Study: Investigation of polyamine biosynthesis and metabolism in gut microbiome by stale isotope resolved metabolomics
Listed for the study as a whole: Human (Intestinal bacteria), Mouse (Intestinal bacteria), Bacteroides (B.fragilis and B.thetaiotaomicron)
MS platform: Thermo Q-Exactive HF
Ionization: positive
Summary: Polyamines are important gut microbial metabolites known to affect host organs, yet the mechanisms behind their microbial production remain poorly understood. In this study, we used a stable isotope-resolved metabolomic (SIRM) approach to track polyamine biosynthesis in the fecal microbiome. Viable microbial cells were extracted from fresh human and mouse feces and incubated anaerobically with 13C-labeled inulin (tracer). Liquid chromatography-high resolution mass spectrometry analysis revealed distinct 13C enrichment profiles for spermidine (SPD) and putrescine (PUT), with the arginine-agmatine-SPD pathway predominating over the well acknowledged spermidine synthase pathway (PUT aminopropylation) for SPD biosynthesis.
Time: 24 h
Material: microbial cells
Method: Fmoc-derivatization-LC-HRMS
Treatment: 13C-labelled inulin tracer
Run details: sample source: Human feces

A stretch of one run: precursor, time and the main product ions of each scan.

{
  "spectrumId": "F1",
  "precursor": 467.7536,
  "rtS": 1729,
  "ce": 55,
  "peaks": [[61.027, 777], [68.045, 876], [81.081, 798], [90.890, 729], [190.207, 1000], [343.712, 867], [346.959, 900], [391.280, 822]]
}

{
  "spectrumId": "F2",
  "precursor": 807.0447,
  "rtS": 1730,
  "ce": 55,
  "peaks": [[57.050, 763], [59.933, 764], [63.253, 891], [72.245, 767], [114.232, 832], [131.322, 925], [146.787, 938], [191.348, 994], [199.340, 1000], [362.809, 947]]
}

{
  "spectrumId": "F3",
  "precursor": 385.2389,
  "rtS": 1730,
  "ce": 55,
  "peaks": [[110.091, 968], [118.981, 1000], [193.766, 854], [207.819, 963], [295.046, 905], [332.695, 941]]
}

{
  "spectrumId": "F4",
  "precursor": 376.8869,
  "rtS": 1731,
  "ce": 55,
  "peaks": [[55.917, 777], [93.984, 852], [173.099, 973], [367.150, 1000]]
}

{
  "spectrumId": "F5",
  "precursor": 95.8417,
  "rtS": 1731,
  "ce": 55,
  "peaks": [[54.886, 732], [60.485, 794], [65.605, 1000], [67.170, 742], [67.240, 726], [85.310, 781]]
}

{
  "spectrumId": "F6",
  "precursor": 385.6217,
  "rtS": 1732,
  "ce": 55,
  "peaks": [[98.045, 812], [145.854, 939], [242.137, 1000], [248.945, 934]]
}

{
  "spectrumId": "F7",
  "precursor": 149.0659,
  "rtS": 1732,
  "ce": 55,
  "peaks": [[50.425, 793], [69.583, 1000], [73.302, 935], [73.451, 800], [76.867, 852], [78.500, 898], [86.311, 973], [116.507, 948]]
}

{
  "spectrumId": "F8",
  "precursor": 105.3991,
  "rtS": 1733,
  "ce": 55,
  "peaks": [[55.242, 789], [63.679, 812], [94.893, 1000]]
}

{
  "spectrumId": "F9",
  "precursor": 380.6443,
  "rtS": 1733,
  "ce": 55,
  "peaks": [[182.077, 975], [257.808, 1000], [298.935, 935], [350.062, 958]]
}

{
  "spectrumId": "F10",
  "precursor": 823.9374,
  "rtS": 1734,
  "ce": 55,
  "peaks": [[62.843, 761], [110.765, 1000], [161.151, 859], [168.673, 818], [303.408, 798], [617.752, 926]]
}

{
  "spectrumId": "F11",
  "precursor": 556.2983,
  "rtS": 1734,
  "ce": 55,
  "peaks": [[60.157, 692], [65.553, 684], [69.005, 788], [70.269, 632], [73.713, 779], [104.404, 760], [115.364, 1000], [125.375, 868], [138.346, 770], [147.771, 831], [285.648, 872], [317.429, 774]]
}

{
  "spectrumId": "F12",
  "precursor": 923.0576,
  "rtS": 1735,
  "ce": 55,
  "peaks": [[76.288, 1000], [82.300, 993], [133.431, 801], [192.767, 889], [246.497, 810], [271.134, 870], [288.207, 923]]
}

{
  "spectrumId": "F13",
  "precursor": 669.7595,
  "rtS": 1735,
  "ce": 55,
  "peaks": [[103.134, 895], [116.936, 781], [136.105, 777], [589.142, 1000], [605.710, 825]]
}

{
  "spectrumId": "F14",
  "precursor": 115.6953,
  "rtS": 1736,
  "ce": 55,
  "peaks": [[51.508, 765], [78.598, 934], [91.843, 1000]]
}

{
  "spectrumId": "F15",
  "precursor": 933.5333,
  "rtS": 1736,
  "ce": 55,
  "peaks": [[67.531, 691], [70.773, 1000], [118.571, 755], [135.472, 890], [640.744, 847], [748.863, 820]]
}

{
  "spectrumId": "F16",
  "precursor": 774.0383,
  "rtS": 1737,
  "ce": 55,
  "peaks": [[54.961, 742], [56.412, 754], [66.381, 803], [73.330, 1000], [82.452, 807], [181.445, 846], [481.074, 917], [502.929, 1000]]
}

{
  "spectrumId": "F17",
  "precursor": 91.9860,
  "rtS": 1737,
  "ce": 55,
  "peaks": [[54.947, 827], [60.417, 1000]]
}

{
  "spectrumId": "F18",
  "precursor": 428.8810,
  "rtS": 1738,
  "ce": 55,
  "peaks": [[53.058, 688], [62.059, 625], [101.917, 762], [253.281, 1000]]
}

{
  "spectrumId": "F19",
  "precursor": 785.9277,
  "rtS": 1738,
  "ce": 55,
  "peaks": [[57.957, 709], [76.026, 597], [327.253, 708], [716.287, 1000], [766.507, 825]]
}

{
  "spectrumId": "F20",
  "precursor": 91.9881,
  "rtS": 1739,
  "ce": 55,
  "peaks": [[52.004, 791], [56.359, 758], [56.604, 899], [59.224, 998], [67.598, 947], [77.454, 1000]]
}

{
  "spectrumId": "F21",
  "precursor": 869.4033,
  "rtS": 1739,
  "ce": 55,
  "peaks": [[96.178, 779], [108.852, 772], [352.057, 966], [374.520, 844], [541.455, 1000]]
}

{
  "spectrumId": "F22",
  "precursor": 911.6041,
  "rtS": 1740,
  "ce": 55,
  "peaks": [[68.950, 733], [100.878, 773], [132.024, 709], [778.759, 1000]]
}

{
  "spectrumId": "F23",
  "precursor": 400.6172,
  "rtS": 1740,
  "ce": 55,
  "peaks": [[64.909, 786], [120.966, 932], [187.135, 951], [201.199, 1000], [298.137, 815]]
}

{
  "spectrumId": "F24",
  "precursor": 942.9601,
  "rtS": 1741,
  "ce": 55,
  "peaks": [[110.139, 664], [149.175, 662], [193.046, 717], [356.204, 698], [382.744, 832], [585.852, 1000], [679.703, 776], [880.695, 766]]
}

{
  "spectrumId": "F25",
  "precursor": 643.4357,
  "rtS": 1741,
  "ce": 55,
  "peaks": [[51.001, 694], [84.867, 875], [145.125, 1000], [146.987, 817], [172.964, 923], [197.065, 775], [446.548, 862]]
}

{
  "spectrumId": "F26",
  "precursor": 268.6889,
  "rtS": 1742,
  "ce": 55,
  "peaks": [[52.521, 778], [56.362, 920], [71.656, 889], [94.378, 900], [95.902, 1000], [120.400, 853], [214.493, 930]]
}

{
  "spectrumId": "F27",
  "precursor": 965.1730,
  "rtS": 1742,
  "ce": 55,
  "peaks": [[84.723, 950], [96.144, 826], [106.746, 942], [158.343, 906], [316.963, 1000], [540.333, 974]]
}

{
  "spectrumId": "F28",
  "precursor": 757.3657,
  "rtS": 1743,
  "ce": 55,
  "peaks": [[63.068, 801], [124.077, 961], [132.098, 1000], [290.161, 986], [375.731, 952]]
}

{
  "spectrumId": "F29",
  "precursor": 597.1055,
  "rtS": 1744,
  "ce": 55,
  "peaks": [[70.026, 1000], [80.926, 774], [246.754, 738], [449.006, 896]]
}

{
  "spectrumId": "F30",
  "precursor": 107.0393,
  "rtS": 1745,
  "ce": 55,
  "peaks": [[51.385, 837], [52.687, 946], [55.704, 912], [97.248, 1000]]
}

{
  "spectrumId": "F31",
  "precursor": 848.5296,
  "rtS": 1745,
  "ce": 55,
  "peaks": [[61.953, 723], [202.244, 729], [256.004, 828], [405.476, 921], [846.561, 1000]]
}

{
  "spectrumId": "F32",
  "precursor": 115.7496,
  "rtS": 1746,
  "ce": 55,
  "peaks": [[52.781, 913], [56.215, 826], [64.453, 1000], [76.633, 908]]
}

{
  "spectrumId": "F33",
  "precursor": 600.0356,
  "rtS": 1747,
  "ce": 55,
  "peaks": [[67.761, 812], [96.601, 841], [182.523, 1000], [186.046, 882], [220.823, 995], [365.507, 917]]
}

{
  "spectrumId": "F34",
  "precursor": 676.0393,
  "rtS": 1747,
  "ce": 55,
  "peaks": [[58.290, 710], [59.323, 734], [63.433, 737], [70.491, 857], [80.690, 1000], [84.218, 771], [86.999, 920], [92.256, 856], [175.685, 893], [217.533, 968], [223.619, 812], [316.818, 829]]
}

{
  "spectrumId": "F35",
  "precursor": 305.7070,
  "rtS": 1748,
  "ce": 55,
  "peaks": [[59.824, 750], [102.594, 840], [116.426, 1000], [162.092, 957], [289.253, 995]]
}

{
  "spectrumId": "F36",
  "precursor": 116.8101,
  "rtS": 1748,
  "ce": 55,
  "peaks": [[50.052, 703], [52.543, 733], [53.883, 746], [68.250, 1000], [83.377, 820]]
}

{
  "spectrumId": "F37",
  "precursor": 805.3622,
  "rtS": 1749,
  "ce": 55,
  "peaks": [[125.984, 945], [272.973, 925], [320.171, 1000], [479.696, 921]]
}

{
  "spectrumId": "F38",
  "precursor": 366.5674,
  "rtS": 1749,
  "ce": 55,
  "peaks": [[73.680, 842], [75.663, 805], [78.220, 827], [78.441, 872], [134.188, 869], [152.220, 1000]]
}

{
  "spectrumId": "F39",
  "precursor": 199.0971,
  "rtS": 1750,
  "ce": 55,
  "peaks": [[51.770, 708], [87.623, 714], [92.417, 761], [123.515, 1000]]
}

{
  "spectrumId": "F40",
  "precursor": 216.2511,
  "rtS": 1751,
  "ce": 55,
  "peaks": [[59.446, 956], [64.213, 785], [64.864, 886], [65.195, 747], [71.329, 802], [73.803, 782], [82.822, 883], [111.315, 842], [136.633, 1000], [146.520, 959], [181.676, 951]]
}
